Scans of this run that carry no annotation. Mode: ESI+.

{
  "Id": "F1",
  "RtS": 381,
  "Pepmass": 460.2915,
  "peak_list": {"97.0277": 3,"120.9659": 19,"145.9959": 17,"176.9925": 69,"184.0763": 4,"191.0249": 4,"195.0030": 10,"266.2861": 7,"268.1456": 4,"290.9384": 8,"291.2292": 4,"308.0948": 4,"308.9486": 6,"319.2651": 4,"337.2665": 9,"338.2766": 3,"346.9633": 6,"367.1848": 4,"372.2168": 3,"385.2296": 4,"400.2229": 4,"400.2716": 4,"403.2980": 4,"417.2366": 100,"417.3148": 3,"418.2404": 28,"442.2578": 4,"451.2051": 4}
}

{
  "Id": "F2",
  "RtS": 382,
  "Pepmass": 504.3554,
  "peak_list": {"104.1052": 19,"106.0640": 4,"107.0646": 4,"124.0749": 4,"146.9818": 9,"194.9950": 3,"204.0150": 4,"204.0406": 5,"205.9926": 6,"217.9872": 3,"229.0042": 4,"234.8963": 4,"266.2879": 4,"272.1260": 4,"347.2173": 3,"402.2523": 4,"410.1782": 4,"426.2331": 3,"437.0369": 4,"441.3243": 4,"445.2671": 100,"446.2684": 20,"447.2766": 4,"451.2108": 4,"457.2524": 4,"458.1423": 4,"501.2133": 3,"502.3202": 6}
}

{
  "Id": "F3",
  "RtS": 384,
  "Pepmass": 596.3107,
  "peak_list": {"120.9660": 17,"121.1007": 14,"147.1131": 8,"147.9827": 7,"163.1465": 7,"184.0733": 12,"193.1152": 7,"207.1366": 7,"207.9977": 100,"215.1817": 7,"226.0172": 7,"277.1588": 8,"282.9753": 12,"305.1320": 7,"377.3981": 7,"389.3054": 40,"390.3000": 11,"391.3071": 7,"406.0770": 7,"411.2856": 20,"443.4002": 8,"453.2691": 8,"503.2467": 9,"509.2613": 16,"525.2309": 9,"535.2805": 23,"536.2807": 7,"594.3457": 12}
}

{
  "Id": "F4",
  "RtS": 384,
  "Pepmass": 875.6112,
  "peak_list": {"139.0344": 13,"209.0803": 17,"306.2246": 20,"402.2880": 18,"414.8627": 13,"417.2618": 14,"435.2661": 13,"438.2231": 16,"438.2964": 100,"439.3046": 34,"439.3654": 13,"440.2920": 19,"453.2649": 13,"459.2204": 13,"482.3597": 14,"483.2562": 13,"507.2011": 14,"537.3616": 13,"588.3171": 12,"645.7661": 13,"662.2406": 16,"669.2344": 13,"749.1957": 13,"756.1408": 21,"776.1034": 12,"815.9047": 13,"854.4136": 13,"856.3402": 12}
}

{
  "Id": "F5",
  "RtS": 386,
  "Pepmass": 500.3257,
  "peak_list": {"94.0726": 5,"95.0868": 6,"98.9841": 5,"106.0642": 62,"119.0834": 5,"124.0751": 100,"124.9995": 22,"125.0760": 10,"126.0005": 5,"139.0091": 5,"153.0945": 5,"155.1799": 4,"163.0241": 4,"181.0248": 29,"186.0298": 8,"189.1596": 5,"192.9556": 5,"204.0434": 39,"223.0954": 5,"260.0692": 33,"261.0677": 6,"263.2386": 5,"295.3571": 5,"352.2876": 5,"371.2197": 5,"391.1432": 5,"395.2077": 4,"445.2622": 6}
}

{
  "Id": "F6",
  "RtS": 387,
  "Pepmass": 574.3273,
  "peak_list": {"67.0499": 14,"104.1044": 72,"106.0705": 15,"124.9986": 14,"129.0933": 18,"133.1037": 14,"143.0862": 17,"150.0538": 15,"166.0620": 19,"168.0039": 14,"173.1305": 14,"175.1463": 15,"184.0733": 100,"203.1606": 15,"248.0486": 19,"263.1024": 15,"265.2016": 15,"267.0912": 19,"298.2543": 15,"301.2140": 15,"315.2639": 30,"371.2082": 19,"389.3070": 95,"390.3109": 54,"392.3209": 19,"402.3065": 17,"476.3354": 14,"503.2040": 15}
}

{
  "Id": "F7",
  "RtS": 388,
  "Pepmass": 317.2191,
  "peak_list": {"91.0537": 55,"93.0697": 19,"95.0501": 19,"95.0843": 24,"103.0559": 17,"105.0315": 17,"105.0683": 51,"107.0493": 100,"107.0799": 29,"116.0604": 17,"117.0694": 30,"119.0855": 80,"123.0418": 19,"128.0592": 30,"129.0699": 54,"131.0838": 18,"133.0675": 44,"133.0995": 48,"133.1246": 17,"143.0849": 22,"145.0646": 22,"146.1031": 28,"147.0804": 20,"147.1139": 18,"153.0670": 30,"157.0626": 18,"161.0959": 47,"171.0815": 23}
}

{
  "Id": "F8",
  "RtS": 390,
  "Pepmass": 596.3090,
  "peak_list": {"161.1010": 18,"169.0890": 16,"208.0018": 65,"209.0089": 20,"213.9870": 16,"225.9521": 17,"251.1612": 18,"263.1474": 20,"263.1926": 18,"271.0804": 21,"297.1896": 20,"304.1256": 16,"308.9970": 22,"312.2379": 17,"321.1985": 19,"342.7086": 17,"389.3067": 37,"425.1952": 19,"429.2908": 35,"461.2925": 17,"505.1833": 19,"509.2675": 100,"510.1831": 17,"510.2633": 28,"515.2980": 18,"522.6926": 19,"535.2806": 31,"575.0951": 17}
}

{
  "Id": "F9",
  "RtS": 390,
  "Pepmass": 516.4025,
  "peak_list": {"46.0069": 21,"104.1070": 100,"105.1113": 25,"121.0985": 23,"122.0597": 27,"132.0989": 46,"133.1059": 24,"140.0683": 54,"149.0242": 23,"149.1287": 31,"173.0847": 29,"191.0664": 29,"216.0649": 25,"234.1502": 29,"239.0696": 31,"247.2373": 41,"253.1458": 23,"275.8557": 29,"277.0635": 21,"291.1242": 28,"323.0380": 23,"371.2216": 23,"374.1663": 25,"395.9991": 23,"422.8430": 22,"431.3153": 29,"494.5004": 31,"513.2997": 24}
}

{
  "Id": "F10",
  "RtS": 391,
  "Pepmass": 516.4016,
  "peak_list": {"104.1053": 57,"104.1238": 52,"132.1003": 48,"140.0760": 69,"170.0813": 46,"199.1017": 53,"202.0612": 100,"220.0347": 69,"228.9982": 50,"252.1394": 45,"257.0614": 57,"259.0811": 65,"265.1393": 61,"276.0535": 53,"282.0442": 59,"295.0759": 56,"297.1615": 45,"309.1223": 52,"312.1037": 61,"316.1954": 54,"319.0720": 52,"394.0799": 47,"406.2458": 52,"431.2152": 56,"447.2729": 47,"471.7930": 51,"513.0947": 56,"514.8453": 50}
}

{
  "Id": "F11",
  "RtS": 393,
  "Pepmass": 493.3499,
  "peak_list": {"95.0840": 11,"97.1008": 8,"109.1033": 14,"123.1165": 14,"137.1309": 7,"139.1120": 7,"165.1678": 8,"173.0112": 6,"173.1395": 7,"178.1030": 6,"184.0745": 7,"220.0998": 6,"221.2587": 8,"222.2337": 11,"239.2363": 46,"240.2409": 11,"253.1360": 6,"254.1470": 8,"257.2458": 23,"264.1294": 7,"313.2730": 100,"314.2779": 17,"332.1796": 8,"333.8575": 7,"356.0922": 7,"364.8506": 7,"382.2586": 6,"493.3476": 8}
}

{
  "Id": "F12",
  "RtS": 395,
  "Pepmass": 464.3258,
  "peak_list": {"95.0321": 10,"154.1572": 11,"179.1028": 11,"187.0053": 11,"188.9207": 14,"213.0385": 11,"220.1320": 10,"223.0650": 14,"230.0802": 12,"230.1742": 14,"259.0178": 13,"275.1877": 14,"278.1803": 10,"286.1263": 11,"292.2978": 100,"293.1474": 13,"293.3039": 26,"310.3102": 54,"311.3167": 18,"312.3286": 15,"326.1027": 11,"337.9093": 12,"377.2630": 12,"390.2718": 44,"393.2110": 11,"403.2668": 14,"418.2993": 10,"447.3008": 11}
}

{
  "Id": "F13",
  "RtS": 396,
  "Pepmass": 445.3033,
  "peak_list": {"164.1487": 14,"182.9938": 17,"195.0368": 14,"197.0766": 14,"217.0925": 16,"222.1832": 14,"222.9314": 15,"231.0598": 15,"253.1416": 14,"261.1394": 16,"263.1017": 17,"291.1100": 14,"303.1298": 14,"303.8648": 14,"306.1344": 14,"318.1271": 15,"321.1479": 18,"329.1504": 17,"339.2205": 15,"353.1388": 15,"359.1883": 13,"365.1851": 13,"387.2082": 14,"393.2349": 26,"401.2393": 14,"405.2397": 14,"411.2431": 22,"443.2389": 100}
}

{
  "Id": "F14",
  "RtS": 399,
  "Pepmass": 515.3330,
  "peak_list": {"96.9549": 88,"105.1091": 90,"127.0323": 82,"131.0769": 60,"139.0745": 71,"159.0411": 91,"185.0457": 81,"191.1129": 79,"192.1047": 66,"197.0767": 69,"259.0566": 68,"274.1293": 88,"307.1487": 68,"314.7959": 63,"326.2253": 79,"334.1558": 73,"335.2444": 63,"341.1774": 100,"342.1962": 69,"343.2242": 75,"359.1908": 62,"371.2420": 66,"382.9945": 96,"408.9824": 68,"415.1189": 84,"415.2162": 66,"501.1248": 72,"513.2484": 75}
}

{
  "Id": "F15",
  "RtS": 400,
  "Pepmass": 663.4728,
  "peak_list": {"110.9251": 4,"123.0356": 5,"137.1286": 4,"184.0763": 11,"191.1707": 5,"197.0767": 5,"209.0806": 5,"291.1069": 5,"305.2438": 4,"325.2097": 10,"326.2092": 4,"327.2038": 4,"332.1942": 5,"341.1983": 5,"343.2229": 100,"344.1512": 5,"344.2279": 21,"345.2371": 9,"346.2282": 7,"381.1855": 4,"395.2268": 4,"396.2086": 5,"423.1465": 5,"435.3789": 5,"463.1746": 5,"471.1927": 5,"485.1489": 6,"605.3003": 5}
}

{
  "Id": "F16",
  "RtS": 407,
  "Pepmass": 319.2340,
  "peak_list": {"44.9745": 19,"91.0546": 20,"105.0677": 41,"107.0491": 100,"115.0545": 16,"117.0682": 38,"118.0730": 21,"119.0850": 46,"120.0886": 21,"121.0632": 16,"121.0874": 19,"121.1041": 18,"128.0633": 18,"130.0814": 15,"133.0643": 16,"133.1017": 50,"139.1129": 16,"142.0735": 17,"143.0843": 50,"145.0620": 33,"147.0796": 25,"153.0646": 17,"159.1088": 16,"181.0954": 17,"208.1233": 17,"217.1453": 17,"254.9789": 16,"261.1105": 16}
}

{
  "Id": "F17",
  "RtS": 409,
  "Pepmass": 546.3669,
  "peak_list": {"104.1046": 56,"120.9670": 13,"146.9822": 12,"149.0897": 13,"158.9608": 11,"184.0724": 9,"184.9754": 16,"267.0940": 9,"270.3237": 10,"282.9777": 10,"285.1109": 12,"291.1598": 14,"313.0047": 10,"338.2428": 15,"341.3084": 13,"343.3053": 9,"381.2788": 11,"403.2473": 9,"443.2616": 10,"449.2958": 11,"453.1810": 10,"461.2523": 11,"462.2635": 11,"470.9768": 11,"487.2778": 100,"488.2790": 24,"489.2930": 16,"546.3636": 10}
}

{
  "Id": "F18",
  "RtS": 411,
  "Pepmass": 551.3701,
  "peak_list": {"104.1054": 75,"117.9931": 63,"122.1099": 62,"123.0376": 75,"140.9606": 75,"181.0845": 69,"184.0707": 100,"187.1495": 72,"198.0807": 66,"220.9329": 71,"289.0253": 78,"292.1192": 62,"312.9197": 66,"321.1655": 68,"355.1572": 76,"363.1946": 73,"372.1508": 85,"379.2408": 72,"405.0751": 84,"405.2273": 68,"410.0370": 82,"431.7606": 62,"445.2839": 68,"452.1894": 78,"461.3468": 69,"485.4068": 81,"487.1227": 65,"515.3553": 63}
}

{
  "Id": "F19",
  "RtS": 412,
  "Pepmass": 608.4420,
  "peak_list": {"139.0697": 5,"184.0734": 100,"185.0731": 16,"209.0171": 6,"214.9950": 5,"239.0906": 6,"253.1421": 6,"266.1707": 6,"267.1620": 5,"270.3135": 6,"283.0209": 5,"311.1059": 6,"355.2061": 7,"359.9517": 6,"363.2089": 16,"364.3069": 6,"373.2344": 5,"374.8086": 5,"375.2519": 5,"378.2572": 5,"389.8717": 8,"397.2467": 5,"399.2365": 5,"460.0527": 5,"486.8024": 5,"517.1100": 6,"523.3332": 6,"562.3129": 5}
}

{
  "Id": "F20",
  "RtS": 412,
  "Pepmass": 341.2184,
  "peak_list": {"107.0893": 7,"109.0589": 6,"115.0500": 7,"119.0862": 6,"123.1149": 6,"125.0565": 7,"131.0836": 6,"133.8875": 6,"134.1017": 7,"137.0592": 100,"138.0615": 11,"139.1110": 6,"147.0848": 6,"147.1167": 9,"149.0956": 7,"157.0469": 6,"161.0962": 6,"164.1181": 6,"164.1487": 6,"165.0883": 6,"175.1084": 11,"189.1287": 12,"195.0423": 6,"201.1231": 6,"214.8783": 6,"227.1318": 7,"249.1870": 9,"307.2007": 6}
}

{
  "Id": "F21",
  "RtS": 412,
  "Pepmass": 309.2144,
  "peak_list": {"95.0846": 9,"107.0860": 11,"109.0651": 12,"111.0415": 23,"119.0483": 11,"121.1005": 15,"123.0089": 8,"125.0926": 10,"134.1132": 14,"137.0597": 100,"138.0627": 11,"139.0767": 10,"149.0992": 11,"149.1333": 9,"151.0769": 10,"152.0812": 12,"160.1321": 9,"161.0905": 10,"163.1024": 14,"165.0909": 11,"174.1044": 10,"199.1129": 9,"203.1830": 10,"205.1423": 9,"222.1950": 11,"228.9681": 9,"273.1217": 9,"276.1989": 8}
}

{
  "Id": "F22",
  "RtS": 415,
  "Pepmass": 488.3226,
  "peak_list": {"120.9658": 14,"135.1040": 3,"145.9971": 15,"146.0291": 4,"151.0376": 3,"163.1127": 3,"165.0988": 3,"173.1003": 4,"176.9924": 54,"177.9982": 3,"195.0019": 7,"228.9774": 3,"234.9984": 4,"252.9225": 4,"294.3170": 6,"319.9795": 3,"365.3043": 8,"366.2985": 5,"402.0773": 3,"419.1593": 4,"424.0056": 3,"426.4515": 3,"427.2597": 16,"428.2592": 8,"445.2692": 100,"446.2738": 31,"447.2811": 5,"479.2275": 5}
}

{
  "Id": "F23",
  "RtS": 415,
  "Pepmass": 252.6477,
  "peak_list": {"109.1027": 17,"118.9191": 49,"120.9189": 19,"123.0798": 21,"123.1151": 14,"132.0425": 16,"136.0053": 16,"136.9309": 100,"143.9992": 18,"146.9529": 16,"147.9837": 17,"151.0143": 26,"154.9436": 28,"162.9425": 16,"165.9258": 15,"171.0457": 18,"172.9537": 17,"176.9645": 25,"186.9348": 19,"192.9331": 18,"192.9568": 27,"193.9637": 28,"194.9675": 20,"198.9756": 23,"233.0914": 14,"234.9424": 20,"235.1590": 14,"249.9765": 17}
}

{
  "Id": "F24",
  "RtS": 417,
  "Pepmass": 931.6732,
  "peak_list": {"104.1077": 8,"184.0753": 8,"294.3215": 7,"312.3118": 9,"411.2520": 10,"423.2932": 6,"448.3285": 11,"449.3301": 7,"451.3362": 8,"466.3279": 100,"467.3339": 46,"467.5542": 6,"468.3249": 12,"468.3549": 8,"469.3159": 7,"473.2995": 6,"555.2997": 7,"561.2529": 8,"623.3743": 9,"631.2049": 6,"660.4922": 10,"686.7148": 7,"708.0574": 6,"717.6964": 12,"738.2617": 8,"814.0891": 7,"860.8915": 7,"871.1759": 7}
}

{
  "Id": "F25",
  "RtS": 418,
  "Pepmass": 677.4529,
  "peak_list": {"137.1332": 9,"151.1109": 9,"184.0993": 7,"234.0979": 11,"273.9809": 8,"299.1375": 8,"307.1520": 8,"325.1655": 8,"327.0703": 8,"327.1913": 71,"328.1964": 22,"330.0211": 7,"333.1558": 8,"333.2466": 9,"347.9149": 9,"365.2953": 9,"371.2157": 56,"372.2284": 20,"373.2313": 100,"374.2394": 33,"375.2444": 9,"377.2361": 11,"391.2877": 7,"484.8373": 10,"523.1558": 8,"534.9567": 8,"606.2354": 8,"677.4502": 11}
}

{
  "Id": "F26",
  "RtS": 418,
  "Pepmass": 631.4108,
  "peak_list": {"151.0350": 11,"181.0445": 8,"184.0737": 9,"201.1203": 8,"226.9909": 8,"229.9449": 7,"247.9382": 9,"247.9727": 9,"251.1134": 7,"255.1632": 9,"266.0475": 8,"277.0663": 7,"305.1880": 7,"320.9089": 9,"327.1890": 100,"328.2000": 37,"341.1108": 8,"347.2359": 8,"373.2277": 9,"398.2311": 10,"401.2393": 10,"431.2400": 8,"433.3255": 10,"449.8440": 8,"513.2750": 10,"540.2170": 9,"553.9067": 7,"569.2433": 10}
}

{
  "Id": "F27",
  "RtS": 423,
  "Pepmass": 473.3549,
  "peak_list": {"148.1174": 58,"181.0534": 65,"205.0464": 72,"209.0786": 74,"215.0603": 61,"255.0245": 68,"261.2050": 67,"264.1143": 100,"267.1535": 65,"268.1075": 58,"279.2283": 60,"292.9014": 54,"301.1697": 61,"307.1255": 60,"320.8819": 58,"371.2550": 62,"387.2387": 83,"394.2437": 57,"411.8022": 51,"427.2178": 61,"431.2710": 86,"435.3142": 78,"440.0982": 76,"445.2149": 62,"452.1030": 54,"457.3015": 62,"471.2075": 53,"471.3198": 61}
}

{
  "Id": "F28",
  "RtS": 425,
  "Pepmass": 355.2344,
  "peak_list": {"87.0452": 32,"95.0866": 54,"107.0829": 34,"109.1027": 35,"117.0650": 74,"119.0852": 61,"127.0928": 35,"131.0879": 52,"133.1003": 100,"134.0956": 85,"136.1113": 51,"143.0894": 58,"147.1107": 32,"148.1122": 51,"149.1310": 49,"159.1185": 58,"161.1267": 48,"163.1152": 32,"165.0016": 37,"167.0865": 37,"169.1004": 71,"171.1129": 73,"172.1176": 38,"197.1298": 52,"210.9726": 36,"212.1421": 58,"215.1604": 52,"302.2055": 35}
}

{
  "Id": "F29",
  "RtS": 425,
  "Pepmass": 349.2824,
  "peak_list": {"93.0713": 11,"105.0668": 19,"107.0853": 11,"109.0611": 11,"111.1144": 9,"117.0706": 10,"121.0983": 8,"123.0802": 100,"124.0850": 15,"129.0715": 9,"135.0785": 8,"137.0937": 16,"145.1008": 8,"147.1190": 13,"151.0033": 8,"159.1197": 18,"161.1329": 11,"165.1308": 8,"167.0408": 9,"179.1443": 32,"180.1420": 9,"183.1124": 8,"201.1628": 9,"232.1018": 9,"275.2031": 13,"293.2106": 62,"294.2204": 9,"307.2280": 8}
}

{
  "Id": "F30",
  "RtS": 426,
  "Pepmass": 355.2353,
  "peak_list": {"93.0686": 41,"105.0686": 100,"107.0865": 92,"117.0703": 76,"119.0828": 77,"120.0777": 41,"121.0895": 41,"122.0946": 88,"124.1139": 48,"129.0697": 83,"131.0849": 72,"132.0791": 42,"133.1006": 58,"134.0957": 76,"135.0773": 40,"143.0856": 51,"146.0948": 41,"147.1152": 64,"157.1015": 67,"174.1271": 68,"175.1398": 54,"176.1429": 40,"184.1168": 38,"185.1274": 37,"197.1345": 43,"214.1598": 41,"215.1690": 37,"314.2280": 39}
}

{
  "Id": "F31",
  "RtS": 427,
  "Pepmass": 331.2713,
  "peak_list": {"103.0504": 12,"105.0697": 100,"106.0786": 25,"109.0995": 23,"111.0846": 14,"119.0846": 33,"121.1007": 20,"127.1154": 13,"129.0706": 12,"133.1023": 19,"135.1160": 12,"136.1146": 14,"141.0658": 14,"142.0776": 12,"143.0834": 12,"145.1029": 22,"146.1014": 12,"147.0821": 12,"147.1183": 11,"161.1017": 18,"161.1338": 19,"163.1332": 13,"171.0303": 12,"175.1502": 20,"176.1538": 13,"181.1023": 12,"201.1771": 14,"211.1580": 16}
}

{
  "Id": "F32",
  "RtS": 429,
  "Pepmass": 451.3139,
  "peak_list": {"126.9808": 18,"147.0434": 30,"177.1271": 17,"181.1358": 17,"182.9941": 16,"204.1092": 18,"221.1139": 16,"237.1460": 17,"251.1589": 30,"277.0766": 17,"296.0241": 20,"332.1955": 35,"333.2056": 31,"334.1888": 20,"334.2126": 17,"335.1864": 18,"371.1848": 17,"371.2231": 19,"384.2811": 18,"385.1813": 25,"400.2546": 49,"401.2602": 31,"415.2820": 56,"416.2976": 29,"417.2848": 18,"418.2635": 17,"433.2935": 100,"434.2982": 44}
}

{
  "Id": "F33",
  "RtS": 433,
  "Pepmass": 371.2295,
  "peak_list": {"91.0520": 17,"113.0544": 14,"121.0218": 12,"123.0798": 15,"130.0809": 12,"132.0929": 12,"133.0990": 12,"144.0777": 12,"148.0806": 13,"152.0544": 18,"156.0660": 13,"157.0970": 13,"161.1247": 13,"164.0826": 11,"169.0707": 16,"171.1160": 26,"172.1224": 11,"173.1344": 12,"183.1098": 13,"184.1211": 11,"189.0880": 12,"193.0968": 12,"234.8998": 13,"237.1593": 12,"245.1172": 100,"258.1031": 14,"259.0634": 13,"325.3311": 14}
}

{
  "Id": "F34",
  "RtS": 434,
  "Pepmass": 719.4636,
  "peak_list": {"135.0046": 9,"138.0251": 9,"165.0886": 8,"167.0674": 9,"175.1119": 8,"177.0873": 8,"184.0715": 14,"213.1240": 12,"214.1267": 8,"219.0972": 16,"233.1158": 11,"245.1146": 73,"246.1191": 13,"247.1262": 9,"255.1349": 8,"302.1400": 8,"369.2027": 19,"371.1803": 22,"371.2199": 100,"372.2153": 17,"372.2489": 14,"375.2332": 8,"385.1857": 9,"389.2307": 7,"397.2349": 10,"409.0229": 9,"477.4213": 8,"581.1240": 8}
}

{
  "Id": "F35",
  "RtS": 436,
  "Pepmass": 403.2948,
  "peak_list": {"105.0704": 68,"109.1009": 46,"117.0683": 68,"119.0834": 86,"121.0988": 67,"129.0574": 49,"131.0859": 48,"133.1032": 54,"135.0793": 48,"143.0807": 34,"147.1144": 47,"157.1005": 54,"159.0788": 36,"163.1538": 40,"171.1152": 100,"173.1317": 74,"175.1433": 45,"187.1090": 43,"187.1469": 35,"188.1456": 38,"211.1454": 45,"213.1658": 46,"223.1488": 44,"227.1805": 57,"237.1631": 38,"267.2113": 35,"269.2208": 52,"329.2514": 50}
}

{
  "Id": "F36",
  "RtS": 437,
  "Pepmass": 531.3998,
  "peak_list": {"143.0644": 78,"157.1167": 76,"159.0861": 61,"167.0761": 100,"187.1142": 85,"222.1772": 87,"256.9114": 65,"262.9209": 64,"279.2170": 76,"284.1336": 65,"317.1303": 62,"331.0594": 93,"334.2173": 97,"341.7212": 72,"360.1405": 64,"367.1827": 77,"387.2129": 74,"401.2671": 80,"424.8045": 58,"425.2394": 58,"448.8568": 58,"465.7862": 73,"467.2908": 59,"474.1778": 64,"475.3139": 59,"475.3529": 74,"506.2429": 68,"517.3408": 59}
}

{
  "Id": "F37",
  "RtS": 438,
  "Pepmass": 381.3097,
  "peak_list": {"91.0535": 20,"101.0958": 21,"107.0831": 55,"109.1035": 31,"111.0781": 23,"123.0781": 29,"133.1017": 38,"135.1164": 40,"137.0928": 26,"153.1249": 27,"165.1307": 22,"176.1535": 28,"179.1426": 100,"206.1670": 22,"215.1820": 27,"219.1765": 29,"223.1989": 23,"229.1953": 22,"251.2044": 20,"275.2729": 23,"293.2084": 51,"294.2937": 27,"303.2677": 58,"304.2651": 24,"321.2785": 31,"331.2614": 37,"332.2648": 29,"349.2704": 95}
}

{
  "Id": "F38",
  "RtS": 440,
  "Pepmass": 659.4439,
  "peak_list": {"141.0909": 3,"223.0742": 2,"249.1465": 3,"268.2043": 2,"270.1928": 3,"322.1797": 4,"328.2198": 2,"329.2070": 21,"330.2089": 3,"331.2101": 6,"353.2078": 100,"354.0710": 2,"354.2093": 25,"354.2658": 3,"355.2120": 9,"395.9750": 2,"403.2953": 2,"435.1880": 2,"437.9242": 3,"450.4187": 2,"525.8135": 3,"538.9740": 3,"627.4150": 2}
}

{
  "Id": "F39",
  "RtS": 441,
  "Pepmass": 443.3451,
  "peak_list": {"121.1007": 79,"167.0918": 75,"183.1368": 27,"192.1075": 84,"209.1153": 100,"223.8746": 87,"226.0926": 87,"251.0223": 30,"262.9762": 83,"267.1299": 60,"285.7567": 60,"289.1816": 68,"303.0852": 56,"313.8611": 65,"323.1809": 54,"325.9955": 90,"332.1327": 67,"332.9021": 51,"340.3545": 73,"350.1761": 67,"363.2941": 37,"367.1659": 49,"368.2459": 75,"381.2247": 43,"409.2001": 52,"411.2487": 83,"417.1816": 78,"441.2666": 87}
}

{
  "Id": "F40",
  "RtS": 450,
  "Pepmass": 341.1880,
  "peak_list": {"91.0565": 58,"104.9994": 88,"105.0702": 72,"107.0851": 60,"110.9756": 56,"111.9809": 67,"119.0178": 58,"119.0837": 93,"123.1104": 57,"128.9888": 56,"131.0158": 59,"135.0124": 100,"141.0249": 61,"145.1068": 65,"147.0117": 63,"151.0031": 65,"163.0591": 63,"165.0162": 66,"166.0315": 61,"183.0286": 91,"183.0636": 65,"190.0274": 57,"192.0933": 60,"193.0608": 93,"200.0462": 69,"210.0916": 58,"241.0794": 58,"277.1488": 59}
}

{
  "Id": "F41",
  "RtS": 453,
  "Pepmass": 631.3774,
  "peak_list": {"119.0881": 35,"121.0644": 25,"121.1006": 43,"125.0931": 26,"133.0669": 22,"133.1002": 34,"145.0994": 24,"147.1155": 30,"149.0598": 38,"149.0955": 50,"159.1184": 26,"163.1086": 23,"167.1096": 23,"171.1156": 37,"173.1335": 27,"181.1236": 25,"195.1168": 22,"211.1490": 100,"223.1451": 49,"227.1410": 24,"237.1651": 25,"241.1563": 26,"251.1368": 22,"263.1447": 24,"319.2054": 53,"385.2132": 25,"535.3277": 24,"553.3329": 28}
}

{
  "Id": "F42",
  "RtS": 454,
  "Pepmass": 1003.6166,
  "peak_list": {"64.0624": 5,"118.0367": 4,"121.0271": 6,"130.0401": 4,"164.0801": 19,"215.1435": 11,"216.1498": 4,"217.1162": 5,"219.0994": 6,"231.0966": 5,"232.1406": 4,"244.1053": 7,"245.1155": 63,"246.1173": 15,"262.1250": 5,"289.1716": 4,"355.2217": 18,"356.2303": 7,"371.2464": 5,"372.1979": 4,"373.2350": 100,"374.2370": 24,"375.1911": 4,"375.2473": 7,"376.2519": 4,"653.3411": 12,"654.3377": 5,"654.4860": 4}
}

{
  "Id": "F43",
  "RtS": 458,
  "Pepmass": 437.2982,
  "peak_list": {"111.0778": 7,"119.1002": 12,"124.1193": 8,"137.0933": 7,"147.0394": 7,"150.0287": 7,"163.1122": 9,"195.0947": 8,"210.1029": 9,"221.1160": 18,"235.0332": 8,"250.1079": 11,"266.2742": 8,"300.9087": 10,"305.1665": 9,"318.1619": 8,"332.1964": 8,"333.1969": 7,"342.1805": 7,"349.2027": 29,"350.2050": 13,"351.2221": 7,"364.2569": 7,"403.2794": 100,"404.2756": 30,"405.2815": 13,"421.2590": 8,"435.3611": 8}
}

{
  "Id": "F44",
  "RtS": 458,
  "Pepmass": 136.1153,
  "peak_list": {"106.0618": 13,"107.0664": 10,"118.0612": 17,"120.0799": 41,"121.0874": 100,"122.0910": 12,"124.0743": 11,"125.9664": 10,"134.0961": 20}
}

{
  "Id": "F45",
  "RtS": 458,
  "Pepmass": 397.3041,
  "peak_list": {"46.9811": 19,"107.0895": 21,"108.0924": 19,"111.0422": 48,"123.0788": 43,"125.0584": 61,"135.1131": 24,"137.0582": 54,"138.0644": 48,"139.0637": 21,"139.0810": 21,"163.1094": 59,"175.1404": 20,"179.1416": 37,"181.1199": 100,"182.1235": 32,"195.1321": 29,"197.0852": 22,"203.1741": 30,"205.1638": 22,"207.1135": 21,"249.1790": 20,"250.1932": 33,"263.1963": 25,"275.2053": 28,"277.1834": 25,"307.2279": 65,"395.1861": 21}
}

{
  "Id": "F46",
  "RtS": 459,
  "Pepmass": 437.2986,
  "peak_list": {"121.1025": 20,"136.0491": 17,"137.0188": 18,"142.9380": 15,"150.1287": 17,"175.0034": 14,"179.1399": 20,"191.0052": 16,"195.0331": 19,"203.0296": 13,"221.1163": 14,"222.1472": 20,"248.1039": 18,"267.0933": 14,"286.0014": 14,"294.1770": 14,"349.1293": 14,"349.1953": 42,"350.2643": 15,"351.2185": 14,"355.2264": 12,"393.1908": 12,"403.2796": 100,"404.2809": 17,"410.2945": 18,"419.2655": 15,"420.2753": 14,"435.3031": 16}
}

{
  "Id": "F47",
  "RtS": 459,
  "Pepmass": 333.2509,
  "peak_list": {"91.0531": 22,"95.0849": 14,"96.0533": 13,"97.1213": 15,"105.0497": 16,"105.0687": 28,"107.0474": 100,"108.0523": 13,"116.0639": 13,"117.0666": 24,"119.0839": 62,"120.1080": 14,"121.0624": 24,"128.0607": 13,"131.0828": 15,"133.0989": 42,"134.0992": 13,"143.0848": 32,"144.0887": 13,"145.0685": 15,"147.0789": 38,"153.0703": 13,"155.0577": 13,"161.0931": 22,"163.1125": 21,"168.0935": 26,"191.1179": 13,"284.9120": 18}
}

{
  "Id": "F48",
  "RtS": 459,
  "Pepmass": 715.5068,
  "peak_list": {"141.0526": 4,"184.0677": 3,"192.9381": 4,"355.2244": 100,"355.2722": 4,"355.7858": 4,"356.2266": 31,"357.2254": 15,"358.2491": 6,"359.8605": 4,"378.3304": 4,"379.2212": 9,"379.3349": 11,"380.2232": 11,"380.2643": 3,"380.3419": 7,"383.2572": 26,"384.2610": 9,"410.2945": 5,"459.2670": 4,"466.8728": 3,"469.8274": 4,"470.8244": 4,"509.1075": 4,"548.7002": 4,"615.6050": 3,"632.6934": 4,"654.3307": 4}
}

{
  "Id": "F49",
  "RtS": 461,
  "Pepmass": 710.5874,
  "peak_list": {"155.0085": 5,"158.9607": 4,"161.1360": 7,"203.0952": 5,"225.2641": 5,"227.1709": 5,"281.1826": 6,"283.1181": 5,"309.8997": 5,"355.1538": 5,"355.2243": 100,"355.3253": 7,"356.2263": 14,"378.3334": 43,"379.2230": 38,"379.3371": 13,"380.2225": 9,"381.1800": 7,"382.6944": 5,"383.2592": 9,"387.2748": 5,"388.1957": 6,"396.2519": 6,"399.2446": 5,"419.3790": 6,"533.3331": 5,"583.3323": 6,"642.2517": 5}
}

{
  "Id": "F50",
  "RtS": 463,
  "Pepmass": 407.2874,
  "peak_list": {"115.0501": 16,"117.0677": 14,"137.0960": 17,"145.0471": 18,"149.0230": 18,"167.1020": 15,"169.2208": 16,"171.1186": 20,"173.0060": 14,"181.0848": 20,"191.1487": 14,"211.0305": 23,"222.9404": 14,"252.9145": 21,"280.2292": 21,"281.1718": 77,"282.1779": 13,"295.1504": 100,"296.1485": 15,"303.8963": 15,"317.2086": 14,"320.9449": 14,"335.1825": 14,"339.2464": 15,"343.0767": 16,"365.8246": 14,"384.2497": 21,"405.2339": 23}
}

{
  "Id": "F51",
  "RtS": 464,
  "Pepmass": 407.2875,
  "peak_list": {"135.0786": 38,"135.1180": 33,"137.1335": 23,"149.0234": 41,"151.0696": 28,"170.1101": 30,"175.0224": 33,"184.0753": 35,"193.0439": 53,"233.1189": 36,"236.1460": 50,"242.9284": 31,"258.1320": 29,"259.1402": 52,"263.1086": 27,"281.1756": 66,"282.1818": 46,"295.1502": 100,"295.1927": 31,"296.1715": 38,"297.1660": 33,"320.1827": 33,"332.3034": 45,"340.2152": 27,"345.8510": 25,"348.3167": 23,"352.1566": 34,"390.2617": 31}
}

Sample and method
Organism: Acropora yongei
MS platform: maXis
Material: coral tissue extract
Method: C18 UPLC, positive ESI, maXis Q-TOF
Extract: 70% methanol
Title: Coral response to environmental and endogenous stimuli
Repository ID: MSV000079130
